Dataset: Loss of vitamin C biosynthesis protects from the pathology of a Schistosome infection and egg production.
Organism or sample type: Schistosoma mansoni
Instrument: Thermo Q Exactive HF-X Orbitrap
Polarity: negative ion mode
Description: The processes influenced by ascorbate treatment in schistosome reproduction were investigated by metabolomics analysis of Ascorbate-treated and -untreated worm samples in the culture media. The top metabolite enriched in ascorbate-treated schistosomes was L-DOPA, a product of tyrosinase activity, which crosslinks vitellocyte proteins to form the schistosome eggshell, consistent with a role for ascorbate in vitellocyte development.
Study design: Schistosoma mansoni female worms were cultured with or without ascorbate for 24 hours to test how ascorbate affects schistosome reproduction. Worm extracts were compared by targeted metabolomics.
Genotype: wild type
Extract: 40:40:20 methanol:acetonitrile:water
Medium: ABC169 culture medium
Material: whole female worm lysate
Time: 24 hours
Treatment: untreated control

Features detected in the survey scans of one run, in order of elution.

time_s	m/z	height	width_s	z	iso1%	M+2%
116	345.282	2.8e5	45	-	-	-
116	409.405	1.9e5	11	-	-	-
116	196.025	1.9e5	12	-	-	-
116	94.964	1.9e5	24	-	-	-
116	283.228	1.9e5	9	-	-	-
116	381.241	1.8e5	9	-	-	-
116	295.226	1.8e5	7	-	-	-
116	466.308	1.6e5	17	-	-	-
118	337.236	1.4e6	22	1	30	-
118	149.024	5.9e5	27	-	-	-
118	122.025	4.4e5	33	-	-	-
118	137.036	2.7e5	16	-	-	-
118	255.248	2.1e5	10	-	-	-
118	103.040	2.1e5	14	-	-	-
118	201.125	1.7e5	11	-	-	-
118	896.637	1.7e5	20	-	-	-
118	237.125	1.5e5	12	-	-	-
118	312.299	1.3e5	12	-	-	-
119	255.158	1.6e6	12	-	-	-
119	255.241	1.1e6	15	-	-	-
119	317.251	8.2e5	32	-	-	-
119	156.001	5.7e5	45	-	-	-
119	130.087	5.3e5	35	-	-	-
119	72.993	2.9e5	19	-	-	-
119	892.607	2.6e5	40	-	-	-
119	466.320	2.5e5	12	-	-	-
119	561.486	1.8e5	8	-	-	-
119	400.343	1.7e5	30	-	-	-
119	127.042	1.5e5	10	-	-	-
119	131.037	1.3e5	37	-	-	-
120	351.221	2.5e6	20	1	15	-
120	864.576	5.8e5	15	1	51	-
120	283.176	5.4e5	18	-	-	-
120	413.267	4.0e5	26	-	-	-
120	870.586	2.8e5	20	-	-	-
120	329.176	2.6e5	22	-	-	-
120	162.020	2.4e5	8	-	-	-
120	870.614	2.3e5	10	-	-	-
120	435.251	1.8e5	22	-	-	-
120	795.574	1.8e5	15	-	-	-
120	177.096	1.8e5	8	-	-	-
120	441.298	1.8e5	7	-	-	-
120	816.531	1.6e5	8	-	-	-
120	417.156	1.6e5	18	-	-	-
120	126.020	1.5e5	35	-	-	-
120	160.911	1.3e5	9	-	-	-
120	77.828	1.3e5	17	-	-	-
121	158.871	2.2e6	5	-	-	-
121	255.226	1.2e6	23	-	-	-
121	160.868	9.5e5	6	-	-	-
121	162.866	5.4e5	11	-	-	-
121	172.991	5.4e5	14	-	-	-
121	333.092	5.2e5	23	-	-	-
121	139.938	4.6e5	15	-	-	-
121	160.869	4.3e5	8	-	-	-
121	96.960	2.5e5	14	-	-	-
121	212.060	2.5e5	16	-	-	-
121	533.455	2.4e5	12	-	-	-
121	99.010	2.3e5	16	-	-	-
121	255.256	2.2e5	28	-	-	-
121	157.006	2.0e5	31	-	-	-
121	161.046	2.0e5	17	-	-	-
121	255.210	1.8e5	33	-	-	-
121	279.164	1.5e5	7	-	-	-
122	79.957	5.5e5	10	-	-	-
122	156.005	2.6e5	45	-	-	-
122	252.124	2.5e5	31	-	-	-
122	127.015	2.1e5	40	-	-	-
124	279.233	5.8e5	52	-	-	-
124	255.197	2.9e5	22	-	-	-
124	233.022	2.0e5	51	-	-	-
124	315.064	1.7e5	14	-	-	-
124	318.254	1.5e5	27	-	-	-
126	298.943	2.1e6	11	-	-	-
126	98.949	5.5e5	11	-	-	-
126	214.988	2.3e5	15	-	-	-
126	257.212	2.0e5	35	-	-	-
126	460.330	1.2e5	8	-	-	-
127	147.949	1.3e5	14	-	-	-
128	156.998	3.8e5	22	-	-	-
128	867.595	3.2e5	37	-	-	-
128	916.607	2.4e5	30	-	-	-
128	723.516	2.0e5	26	-	-	-
128	414.271	1.2e5	10	-	-	-
128	847.626	1.2e5	17	-	-	-
128	159.103	1.2e5	7	-	-	-
129	840.577	1.1e6	26	-	-	-
129	868.608	7.2e5	25	1	57	-
129	135.042	4.5e5	15	-	-	-
129	283.354	3.9e5	14	-	-	-
129	87.047	3.4e5	6	-	-	-
129	816.576	2.8e5	25	-	-	-
129	794.570	2.6e5	41	-	-	-
129	842.587	2.0e5	14	-	-	-
129	132.038	1.9e5	24	-	-	-
129	155.038	1.7e5	28	-	-	-
129	100.946	1.6e5	10	-	-	-
129	256.314	1.6e5	10	-	-	-
129	98.956	1.4e5	14	-	-	-
129	225.008	1.2e5	14	-	-	-
130	96.977	2.7e5	14	-	-	-
130	316.254	2.5e5	18	-	-	-
130	196.065	2.3e5	31	-	-	-
130	312.299	1.7e5	7	-	-	-
130	300.263	1.5e5	9	-	-	-
130	441.298	1.4e5	7	-	-	-
130	115.921	1.3e5	6	-	-	-
131	128.038	2.3e5	28	-	-	-
131	100.012	1.6e5	23	-	-	-
131	112.040	1.3e5	8	-	-	-
131	135.056	1.2e5	8	-	-	-
134	255.160	4.0e5	33	-	-	-
134	88.004	3.9e5	77	-	-	-
134	283.273	2.6e5	8	-	-	-
134	269.139	2.0e5	18	-	-	-
134	110.941	2.0e5	16	-	-	-
134	293.080	1.9e5	35	-	-	-
134	173.008	1.8e5	39	-	-	-
134	105.936	1.6e5	23	-	-	-
134	186.056	1.4e5	10	-	-	-
134	153.056	1.4e5	22	-	-	-
134	109.004	1.2e5	23	-	-	-
135	116.928	1.4e6	58	-	-	-
135	172.991	8.5e5	20	-	-	-
135	122.025	3.9e5	20	-	-	-
135	112.999	3.6e5	41	-	-	-
135	346.133	3.1e5	7	-	-	-
135	313.165	2.9e5	30	-	-	-
135	96.977	2.0e5	13	-	-	-
135	790.540	1.8e5	48	-	-	-
135	132.923	1.6e5	33	-	-	-
135	250.145	1.6e5	12	-	-	-
135	372.197	1.5e5	15	-	-	-
135	138.987	1.3e5	8	-	-	-
135	243.124	1.2e5	9	-	-	-
135	119.037	1.2e5	16	-	-	-
135	155.111	1.2e5	26	-	-	-
136	148.950	1.8e5	14	-	-	-
136	243.160	1.4e5	11	-	-	-
136	103.040	1.3e5	26	-	-	-
136	353.217	1.2e5	22	-	-	-
137	271.228	1.1e6	35	1	20	-
137	294.179	1.7e5	35	-	-	-
137	197.049	1.6e5	16	-	-	-
138	255.242	4.6e5	14	-	-	-
139	120.035	6.1e5	58	-	-	-
139	447.134	2.9e5	17	-	-	-
139	870.614	1.3e5	11	-	-	-
139	126.019	1.3e5	8	-	-	-
140	157.126	2.2e5	5	-	-	-
140	792.576	1.5e5	33	-	-	-
140	409.405	1.2e5	13	-	-	-
141	143.108	2.2e6	31	-	-	-
141	127.897	1.2e6	35	-	-	-
141	132.929	8.7e5	32	-	-	-
141	106.981	8.4e5	10	-	-	-
141	182.915	5.5e5	31	-	-	-
141	136.991	2.7e5	27	-	-	-
141	767.542	2.1e5	36	-	-	-
141	207.139	1.9e5	18	-	-	-
141	895.626	1.9e5	43	1	83	-
141	817.579	1.3e5	28	-	-	-
141	140.986	1.1e5	25	-	-	-
141	115.921	1.1e5	19	-	-	-
143	158.871	2.2e6	9	-	-	-
143	160.868	1.3e6	7	-	-	-
143	248.973	9.6e5	41	-	-	-
143	141.924	5.9e5	31	-	-	-
143	153.900	5.7e5	10	-	-	-
143	292.083	5.2e5	27	-	-	-
143	223.799	3.2e5	11	-	-	-
143	244.985	1.5e5	7	-	-	-
144	90.010	1.8e5	8	-	-	-
144	466.307	1.5e5	11	-	-	-
144	400.198	1.4e5	18	-	-	-
144	220.147	1.2e5	15	-	-	-
144	533.455	1.1e5	13	-	-	-
145	114.914	7.7e5	10	-	-	-
145	162.866	4.8e5	9	-	-	-
145	209.916	3.9e5	18	-	-	-
145	844.607	3.8e5	17	-	-	-
145	792.555	2.3e5	30	-	-	-
146	162.982	4.3e5	28	-	-	-
146	236.096	4.0e5	25	-	-	-
146	156.998	3.3e5	30	-	-	-
146	144.111	2.5e5	23	-	-	-
146	152.002	2.3e5	14	-	-	-
146	184.913	2.0e5	33	-	-	-
146	94.998	1.9e5	20	-	-	-
146	181.051	1.8e5	9	-	-	-
146	123.928	1.6e5	23	-	-	-
146	279.164	1.6e5	27	-	-	-
146	237.125	1.6e5	31	-	-	-
146	137.967	1.5e5	9	-	-	-
146	116.937	1.5e5	10	-	-	-
146	744.554	1.4e5	11	-	-	-
147	158.912	1.7e5	37	-	-	-
148	151.903	1.2e6	14	-	-	-
148	221.801	4.2e5	16	-	-	-
148	127.042	4.1e5	31	-	-	-
